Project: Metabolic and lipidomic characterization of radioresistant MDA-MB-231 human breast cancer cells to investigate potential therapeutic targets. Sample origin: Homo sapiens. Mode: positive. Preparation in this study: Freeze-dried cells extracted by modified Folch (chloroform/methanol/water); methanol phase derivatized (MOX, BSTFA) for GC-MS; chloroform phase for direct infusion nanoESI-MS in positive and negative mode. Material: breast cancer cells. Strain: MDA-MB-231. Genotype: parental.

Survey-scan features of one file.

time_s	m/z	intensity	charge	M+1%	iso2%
14	761.7	5.3e4	-	-	-
14	801.6	3.9e4	-	-	-
14	507.8	3.9e4	-	-	-
14	787.3	1.2e5	-	-	-
14	803.7	5.8e4	-	-	-
14	818.5	4.1e4	-	-	-
15	801.0	6.5e4	-	-	-
15	803.2	7.6e4	-	-	-
15	786.1	6.1e4	-	-	-
15	802.8	7.0e4	-	-	-
15	819.0	5.6e4	-	-	-
15	720.4	4.5e4	-	-	-
15	758.6	4.2e4	-	-	-
15	1012.1	8.9e4	-	-	-
15	595.0	4.1e4	-	-	-
15	734.6	3.6e4	1	58	-
16	563.1	5.4e4	1	38	-
16	804.0	5.3e4	-	-	-
16	563.4	4.1e4	-	-	-
16	733.6	3.6e4	-	-	-
16	507.6	5.3e4	-	-	-
16	785.5	3.6e4	-	-	-
17	802.0	4.6e4	-	-	-
17	1013.4	4.9e4	1	55	-
17	578.7	3.9e4	-	-	-
17	761.5	6.0e4	-	-	-
18	507.6	5.1e4	-	-	-
18	732.6	6.3e4	-	-	-
18	732.5	6.9e4	-	-	-
18	784.6	4.5e4	-	-	-
18	758.8	4.1e4	-	-	-
18	820.4	3.7e4	-	-	-
18	785.7	3.8e4	-	-	-
18	820.2	3.6e4	-	-	-
19	785.0	4.1e4	-	-	-
19	761.5	5.9e4	-	-	-
19	1009.4	3.6e4	-	-	-
19	563.4	3.9e4	-	-	-
19	734.5	3.8e4	-	-	-
19	720.4	3.8e4	-	-	-
19	787.8	8.2e4	-	-	-
19	1010.2	3.6e4	-	-	-
19	787.2	1.2e5	-	-	-
20	1010.8	7.9e4	-	-	-
20	507.6	4.5e4	-	-	-
20	758.6	4.2e4	-	-	-
20	786.9	1.2e5	-	-	-
20	803.3	7.9e4	-	-	-
20	746.5	4.0e4	-	-	-
20	802.7	8.1e4	-	-	-
20	1011.4	1.2e5	1	61	-
20	506.6	1.2e5	-	-	-
20	760.7	1.0e5	-	-	-
20	1012.5	7.9e4	-	-	-
20	803.0	7.6e4	-	-	-
20	820.0	3.7e4	-	-	-
21	760.6	1.2e5	-	-	-
21	532.2	3.7e4	1	44	-
21	784.6	4.1e4	-	-	-
21	594.9	3.8e4	-	-	-
21	1012.3	9.4e4	-	-	-
21	563.1	5.3e4	-	-	-
21	1010.5	4.3e4	-	-	-
21	800.5	4.2e4	-	-	-
21	734.5	3.8e4	-	-	-
21	800.7	5.2e4	-	-	-
22	1009.4	3.6e4	-	-	-
22	803.8	4.4e4	-	-	-
22	1010.7	5.9e4	-	-	-
22	818.8	5.7e4	-	-	-
22	760.0	4.7e4	-	-	-
22	789.5	4.1e4	-	-	-
22	733.6	3.6e4	-	-	-
22	578.7	3.8e4	1	51	-
22	758.2	3.5e4	-	-	-
22	1011.4	1.1e5	-	-	-
22	800.8	5.4e4	-	-	-
22	1013.5	4.7e4	1	60	-
22	507.6	4.6e4	-	-	-
22	734.7	3.9e4	-	-	-
22	789.0	5.1e4	-	-	-
22	803.8	5.1e4	-	-	-
22	761.5	6.6e4	1	46	-
23	732.5	6.5e4	-	-	-
23	786.7	1.3e5	-	-	-
23	788.0	8.2e4	-	-	-
23	563.2	5.0e4	-	-	-
23	760.5	1.2e5	-	-	-
23	802.9	8.0e4	-	-	-
23	1013.2	5.2e4	-	-	-
23	802.2	4.8e4	-	-	-
23	746.5	3.7e4	1	54	-
24	818.7	4.5e4	-	-	-
24	801.6	4.1e4	-	-	-
24	720.5	4.2e4	1	59	-
24	746.7	4.0e4	-	-	-
24	1013.0	6.3e4	-	-	-
24	1010.8	6.2e4	-	-	-
25	507.6	5.1e4	-	-	-
25	819.1	5.7e4	-	-	-
